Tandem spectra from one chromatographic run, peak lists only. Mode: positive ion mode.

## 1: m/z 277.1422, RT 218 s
131.0796 Th, 44
178.0183 Th, 51
194.9403 Th, 59
201.0415 Th, 57
211.9868 Th, 50
229.9974 Th, 51
230.9644 Th, 43
248.8984 Th, 75
277.1430 Th, 999

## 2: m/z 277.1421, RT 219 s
157.9397 Th, 34
212.8737 Th, 32
254.0385 Th, 25
257.2640 Th, 37
263.9591 Th, 70
275.2802 Th, 32
277.1431 Th, 999

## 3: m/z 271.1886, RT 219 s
134.1044 Th, 84
167.1379 Th, 55
172.9507 Th, 84
210.9646 Th, 66
211.0743 Th, 35
229.0117 Th, 148
232.2332 Th, 60
253.1735 Th, 163
255.1557 Th, 53
256.2675 Th, 115
271.1874 Th, 999

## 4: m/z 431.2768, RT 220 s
201.1647 Th, 80
210.9235 Th, 62
226.9539 Th, 100
254.7986 Th, 50
268.0631 Th, 77
311.1315 Th, 92
323.2169 Th, 80
323.7679 Th, 87
343.2452 Th, 45
352.1906 Th, 47
390.7425 Th, 45
391.1769 Th, 60
416.2532 Th, 95
429.1875 Th, 110
431.2773 Th, 999

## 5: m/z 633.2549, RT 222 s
116.9675 Th, 51
163.0851 Th, 67
198.0921 Th, 47
199.1200 Th, 50
205.0976 Th, 57
207.1131 Th, 70
225.1116 Th, 52
259.1089 Th, 71
272.1137 Th, 43
285.1257 Th, 50
287.1422 Th, 45
299.1390 Th, 312
300.1461 Th, 48
315.1331 Th, 88
326.8705 Th, 47
327.1014 Th, 47
327.1340 Th, 106
330.1457 Th, 47
399.1130 Th, 45
427.1595 Th, 88
429.1624 Th, 231
429.6754 Th, 47
435.0721 Th, 50
504.0138 Th, 71
517.9365 Th, 47
518.0603 Th, 47
538.2126 Th, 45
633.2593 Th, 999

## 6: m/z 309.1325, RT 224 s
201.0699 Th, 95
219.0941 Th, 49
242.9029 Th, 57
249.1456 Th, 36
268.1670 Th, 32
268.3029 Th, 49
293.1316 Th, 107
305.8664 Th, 47
307.1562 Th, 57
307.2664 Th, 69
309.1325 Th, 999

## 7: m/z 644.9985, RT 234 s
193.1284 Th, 460
212.0885 Th, 349
269.0955 Th, 333
285.1212 Th, 381
294.2475 Th, 444
299.1342 Th, 999
348.9681 Th, 365
350.1150 Th, 301
358.1124 Th, 523
370.0924 Th, 555
374.8817 Th, 333
382.0074 Th, 412
430.3849 Th, 492
456.9460 Th, 539
493.2670 Th, 397
502.1234 Th, 270
506.8192 Th, 333
560.0258 Th, 476
575.0737 Th, 444
583.9537 Th, 365
594.2342 Th, 539
596.2805 Th, 492
597.2158 Th, 492
601.1190 Th, 523
603.8502 Th, 460
605.3215 Th, 317
616.1755 Th, 539
625.2648 Th, 381

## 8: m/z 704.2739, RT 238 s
287.1392 Th, 99
299.1430 Th, 334
310.8730 Th, 71
368.0693 Th, 96
385.2022 Th, 136
409.1889 Th, 124
417.2310 Th, 114
418.1451 Th, 257
419.1595 Th, 99
421.1411 Th, 93
439.2307 Th, 74
484.8234 Th, 93
528.1047 Th, 99
531.7227 Th, 124
544.8201 Th, 71
573.0443 Th, 99
576.6862 Th, 87
587.5712 Th, 74
591.2789 Th, 74
598.8707 Th, 90
610.9659 Th, 71
644.0073 Th, 999
644.9095 Th, 84
645.0088 Th, 331
646.0258 Th, 80
662.8365 Th, 90
701.3982 Th, 84
704.2730 Th, 111

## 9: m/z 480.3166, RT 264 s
147.1181 Th, 49
155.0083 Th, 42
185.0042 Th, 55
189.1774 Th, 67
198.8512 Th, 53
216.0582 Th, 60
216.0734 Th, 82
222.1314 Th, 58
230.9602 Th, 78
249.1903 Th, 44
265.2656 Th, 120
267.9542 Th, 73
286.0768 Th, 44
297.2149 Th, 67
308.2943 Th, 87
308.9081 Th, 51
309.2994 Th, 67
339.2893 Th, 999
340.2940 Th, 364
358.8309 Th, 53
367.3986 Th, 62
419.3306 Th, 55
441.2592 Th, 49
455.3009 Th, 62
461.7712 Th, 91
462.3032 Th, 164
463.3076 Th, 71
464.3088 Th, 44

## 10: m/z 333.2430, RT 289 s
175.1493 Th, 38
177.1313 Th, 41
223.0941 Th, 38
231.1196 Th, 47
240.2702 Th, 49
246.0195 Th, 28
273.0831 Th, 34
299.2806 Th, 32
313.3007 Th, 28
317.2213 Th, 62
317.2629 Th, 36
331.2479 Th, 49
333.2411 Th, 999

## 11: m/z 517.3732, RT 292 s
89.0590 Th, 83
137.1314 Th, 173
147.1183 Th, 92
169.1262 Th, 108
173.1350 Th, 89
175.1527 Th, 92
180.0922 Th, 117
205.1483 Th, 136
236.1691 Th, 74
251.0869 Th, 74
327.2628 Th, 77
331.3163 Th, 154
336.2319 Th, 83
345.1544 Th, 92
369.2824 Th, 154
385.3132 Th, 114
399.0180 Th, 83
424.2645 Th, 92
435.7620 Th, 123
453.3573 Th, 102
484.3420 Th, 120
496.1550 Th, 179
497.3804 Th, 80
499.3439 Th, 89
499.3776 Th, 99
501.4140 Th, 92
503.3693 Th, 86
517.3676 Th, 999

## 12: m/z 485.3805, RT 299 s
111.1174 Th, 999
165.1675 Th, 443
171.1117 Th, 465
174.9842 Th, 431
175.0749 Th, 500
179.1460 Th, 386
205.1599 Th, 465
246.2893 Th, 443
291.2307 Th, 670
304.2768 Th, 409
305.2417 Th, 420
306.2510 Th, 522
343.1191 Th, 477
358.7879 Th, 443
366.2758 Th, 624
385.8176 Th, 386
389.3355 Th, 920
390.3482 Th, 579
403.3530 Th, 658
413.3409 Th, 477
417.0119 Th, 443
422.3781 Th, 624
429.3292 Th, 681
432.3580 Th, 397
449.3630 Th, 772
465.3560 Th, 500
467.3773 Th, 534
483.2986 Th, 477

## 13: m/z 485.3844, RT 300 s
83.0821 Th, 406
122.0372 Th, 416
168.1453 Th, 427
205.1280 Th, 458
207.0834 Th, 385
219.1684 Th, 375
241.0462 Th, 323
260.1380 Th, 375
277.2347 Th, 468
287.1946 Th, 406
313.2510 Th, 343
318.2201 Th, 458
337.2887 Th, 416
340.2314 Th, 468
355.2539 Th, 395
377.2021 Th, 458
377.2352 Th, 333
389.3394 Th, 343
405.3466 Th, 645
407.3326 Th, 333
423.3198 Th, 593
423.3535 Th, 729
424.3580 Th, 926
447.3539 Th, 687
467.3673 Th, 999
469.2396 Th, 364
482.3636 Th, 864
483.3275 Th, 645

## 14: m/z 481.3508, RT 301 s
137.0924 Th, 81
141.1264 Th, 58
158.9632 Th, 56
200.2046 Th, 75
211.1536 Th, 56
260.1383 Th, 83
264.1637 Th, 61
291.2400 Th, 63
305.2516 Th, 87
307.2700 Th, 63
319.7842 Th, 64
331.2599 Th, 70
339.2499 Th, 87
348.2778 Th, 63
351.0974 Th, 63
394.1662 Th, 75
429.3385 Th, 66
443.3435 Th, 59
443.7958 Th, 61
445.3449 Th, 78
449.3754 Th, 81
465.3575 Th, 73
467.3617 Th, 70
478.3181 Th, 97
478.3581 Th, 59
479.3136 Th, 100
479.3732 Th, 180
481.3503 Th, 999

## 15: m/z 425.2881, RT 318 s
123.0447 Th, 48
137.1339 Th, 51
139.0748 Th, 69
153.1324 Th, 88
162.9056 Th, 74
206.9783 Th, 71
245.2188 Th, 53
268.2650 Th, 90
273.2322 Th, 71
280.2361 Th, 51
295.1547 Th, 48
311.0715 Th, 42
315.1216 Th, 61
345.2812 Th, 63
361.3440 Th, 71
369.3245 Th, 50
377.3434 Th, 72
387.3287 Th, 78
388.3408 Th, 101
405.3401 Th, 74
423.2092 Th, 57
423.2671 Th, 61
425.2896 Th, 999

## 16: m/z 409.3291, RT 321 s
129.0686 Th, 57
147.1159 Th, 59
185.1251 Th, 51
207.1319 Th, 72
217.1996 Th, 59
279.2290 Th, 112
304.8112 Th, 59
329.2722 Th, 59
375.3119 Th, 61
391.3213 Th, 89
391.3660 Th, 57
403.2873 Th, 61
407.0208 Th, 55
407.1508 Th, 74
407.2657 Th, 61
407.3256 Th, 40
407.4284 Th, 78
409.3282 Th, 999

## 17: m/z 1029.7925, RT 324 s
491.3713 Th, 207
492.3781 Th, 67
559.3928 Th, 68
561.4133 Th, 999
562.4170 Th, 340
563.4195 Th, 88
583.3948 Th, 51

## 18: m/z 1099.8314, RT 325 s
559.3909 Th, 61
561.4109 Th, 999
562.4175 Th, 388
563.4227 Th, 144
564.4308 Th, 80
633.4762 Th, 75
634.4852 Th, 42

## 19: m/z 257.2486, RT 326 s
81.0670 Th, 73
86.0212 Th, 57
89.0562 Th, 77
95.0901 Th, 41
101.0947 Th, 49
103.0719 Th, 61
109.1003 Th, 81
110.1054 Th, 47
112.1211 Th, 83
115.0746 Th, 63
117.0921 Th, 65
125.1001 Th, 35
129.1006 Th, 77
131.1070 Th, 75
135.1198 Th, 79
145.1233 Th, 33
153.1288 Th, 81
201.1831 Th, 45
205.1957 Th, 83
223.7645 Th, 57
257.2504 Th, 999

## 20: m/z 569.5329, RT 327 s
123.1156 Th, 68
147.0856 Th, 84
221.1927 Th, 80
223.2375 Th, 68
236.2193 Th, 74
263.2411 Th, 84
279.1618 Th, 70
310.2964 Th, 113
313.2996 Th, 101
365.1818 Th, 76
379.3199 Th, 74
405.3346 Th, 95
513.3499 Th, 68
517.4656 Th, 78
527.2979 Th, 99
531.4404 Th, 185
533.3677 Th, 66
536.4706 Th, 68
549.4527 Th, 286
550.4639 Th, 136
566.4528 Th, 84
566.5787 Th, 101
567.2759 Th, 72
567.3097 Th, 109
567.4023 Th, 356
567.5721 Th, 95
567.6262 Th, 126
569.5306 Th, 999

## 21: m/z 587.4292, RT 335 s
147.1175 Th, 182
184.9003 Th, 169
209.0735 Th, 117
219.2163 Th, 121
239.1683 Th, 127
268.1994 Th, 134
275.2085 Th, 179
279.2204 Th, 234
287.1641 Th, 255
299.1413 Th, 361
300.1429 Th, 127
303.1332 Th, 121
337.1729 Th, 169
339.2531 Th, 131
351.1825 Th, 152
361.2383 Th, 179
362.2441 Th, 365
396.1350 Th, 148
402.1944 Th, 152
413.2401 Th, 124
461.3423 Th, 134
502.8610 Th, 162
517.3425 Th, 127
562.3298 Th, 145
571.4310 Th, 158
573.4561 Th, 179
584.3337 Th, 124
585.4069 Th, 999

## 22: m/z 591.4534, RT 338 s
137.1352 Th, 398
265.2156 Th, 183
277.2250 Th, 174
279.2340 Th, 220
280.2420 Th, 159
291.2348 Th, 140
295.2203 Th, 140
305.2483 Th, 200
311.2182 Th, 212
316.2057 Th, 147
337.2237 Th, 176
339.2510 Th, 159
390.3473 Th, 166
403.3542 Th, 181
419.3649 Th, 125
433.3408 Th, 169
435.3489 Th, 229
450.3573 Th, 125
459.3466 Th, 154
471.3428 Th, 159
557.4583 Th, 393
574.4568 Th, 203
575.4645 Th, 526
576.4707 Th, 292
577.4839 Th, 335
588.5496 Th, 362
589.4480 Th, 999
591.4592 Th, 915

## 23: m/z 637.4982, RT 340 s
198.0462 Th, 83
316.7860 Th, 86
323.1255 Th, 99
327.1747 Th, 88
337.1711 Th, 102
339.2425 Th, 110
349.1550 Th, 80
356.1198 Th, 75
356.2547 Th, 144
357.2008 Th, 119
358.2374 Th, 83
360.2318 Th, 94
394.9937 Th, 105
416.3078 Th, 88
419.2765 Th, 88
474.3808 Th, 121
519.3425 Th, 86
577.3540 Th, 168
591.1018 Th, 86
593.4224 Th, 75
598.1069 Th, 77
614.3118 Th, 75
634.3851 Th, 94
634.4231 Th, 185
634.4744 Th, 403
635.4180 Th, 353
635.4761 Th, 635
637.5031 Th, 999

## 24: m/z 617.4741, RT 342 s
337.2370 Th, 52
393.9683 Th, 33
455.9924 Th, 32
540.0056 Th, 119
558.0206 Th, 34
615.4606 Th, 768
617.4747 Th, 999

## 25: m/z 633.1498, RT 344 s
223.0642 Th, 81
224.0651 Th, 117
226.0424 Th, 46
284.0439 Th, 28
297.0894 Th, 66
300.0754 Th, 40
309.1006 Th, 29
335.1433 Th, 53
338.1090 Th, 28
355.0757 Th, 67
356.0651 Th, 35
357.0602 Th, 81
358.0687 Th, 35
371.0989 Th, 37
372.1035 Th, 38
373.1073 Th, 134
374.0996 Th, 37
390.2420 Th, 31
445.1208 Th, 29
447.1144 Th, 35
467.1378 Th, 33
521.2491 Th, 32
535.4850 Th, 37
594.2856 Th, 30
630.2351 Th, 48
631.3931 Th, 54
631.4556 Th, 143
633.1514 Th, 999

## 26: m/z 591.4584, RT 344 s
109.0975 Th, 77
137.1326 Th, 98
165.1285 Th, 78
167.1390 Th, 79
185.1186 Th, 121
263.2538 Th, 85
277.2181 Th, 84
279.2355 Th, 91
281.2469 Th, 77
305.2477 Th, 81
311.2166 Th, 107
321.2816 Th, 73
339.2531 Th, 246
375.3665 Th, 99
391.3578 Th, 372
405.3747 Th, 151
435.3485 Th, 157
539.4395 Th, 87
555.4460 Th, 107
557.4512 Th, 94
559.4719 Th, 428
560.4693 Th, 122
575.4765 Th, 213
576.4760 Th, 105
577.4814 Th, 356
588.5480 Th, 261
589.4399 Th, 229
591.4613 Th, 999

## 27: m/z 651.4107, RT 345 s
171.0303 Th, 155
185.0103 Th, 80
255.0479 Th, 82
256.0581 Th, 84
277.2331 Th, 77
279.2298 Th, 100
302.1272 Th, 77
363.1672 Th, 98
371.1702 Th, 200
373.1736 Th, 177
375.1966 Th, 82
391.1988 Th, 192
391.3629 Th, 88
393.2013 Th, 77
477.3107 Th, 84
573.4446 Th, 77
577.4821 Th, 92
587.5872 Th, 77
591.4272 Th, 84
610.3866 Th, 75
613.4380 Th, 147
619.4435 Th, 82
629.3713 Th, 94
630.2151 Th, 86
648.2557 Th, 106
649.3973 Th, 167
649.4776 Th, 84
651.4124 Th, 999

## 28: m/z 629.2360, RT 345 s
203.0124 Th, 54
223.0656 Th, 54
233.0599 Th, 47
241.0771 Th, 54
251.1660 Th, 54
281.0554 Th, 50
299.0668 Th, 47
299.2454 Th, 57
331.1036 Th, 937
331.2805 Th, 57
332.1063 Th, 253
332.9449 Th, 47
343.1019 Th, 447
353.2359 Th, 59
355.0710 Th, 174
357.0872 Th, 87
359.0363 Th, 79
371.1086 Th, 104
372.1025 Th, 164
373.1048 Th, 114
392.3040 Th, 62
393.2083 Th, 62
453.3554 Th, 69
583.4439 Th, 62
615.4656 Th, 65
626.4396 Th, 162
627.4733 Th, 219
629.2357 Th, 999

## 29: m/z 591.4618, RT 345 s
121.1009 Th, 62
193.1601 Th, 51
261.2228 Th, 47
277.2220 Th, 53
279.2382 Th, 110
293.2173 Th, 60
295.2266 Th, 52
300.1418 Th, 81
311.2203 Th, 91
339.2500 Th, 99
375.3667 Th, 74
376.3714 Th, 45
391.3595 Th, 205
405.3765 Th, 129
417.3409 Th, 50
421.3733 Th, 52
435.3501 Th, 143
541.4694 Th, 69
557.4681 Th, 45
559.4760 Th, 358
560.4755 Th, 73
575.4673 Th, 108
577.4847 Th, 367
578.4828 Th, 69
588.4413 Th, 47
588.5530 Th, 143
589.4503 Th, 204
591.4603 Th, 999

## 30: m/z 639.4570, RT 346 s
185.8936 Th, 36
261.2184 Th, 37
279.2245 Th, 43
288.0615 Th, 34
289.2575 Th, 35
298.1244 Th, 37
299.1455 Th, 72
301.1130 Th, 40
323.1948 Th, 42
353.2823 Th, 52
359.2170 Th, 234
360.2235 Th, 45
361.2291 Th, 103
385.2458 Th, 32
391.3036 Th, 81
421.2593 Th, 37
478.1275 Th, 37
523.1708 Th, 32
531.2421 Th, 34
584.5032 Th, 32
623.4702 Th, 50
635.4952 Th, 34
636.4836 Th, 70
637.1464 Th, 48
637.3806 Th, 43
637.4324 Th, 138
637.5079 Th, 58
639.4572 Th, 999

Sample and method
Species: Homo sapiens
Mass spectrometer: maXis
Preparation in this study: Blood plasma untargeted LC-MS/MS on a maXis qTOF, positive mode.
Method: LC-MS/MS positive mode maXis
Time: 360 min after dosing
Clinical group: after antibiotics
Treatment: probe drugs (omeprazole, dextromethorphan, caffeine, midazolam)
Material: blood plasma
Project: INN - Drug Metabolism Blood
Keywords: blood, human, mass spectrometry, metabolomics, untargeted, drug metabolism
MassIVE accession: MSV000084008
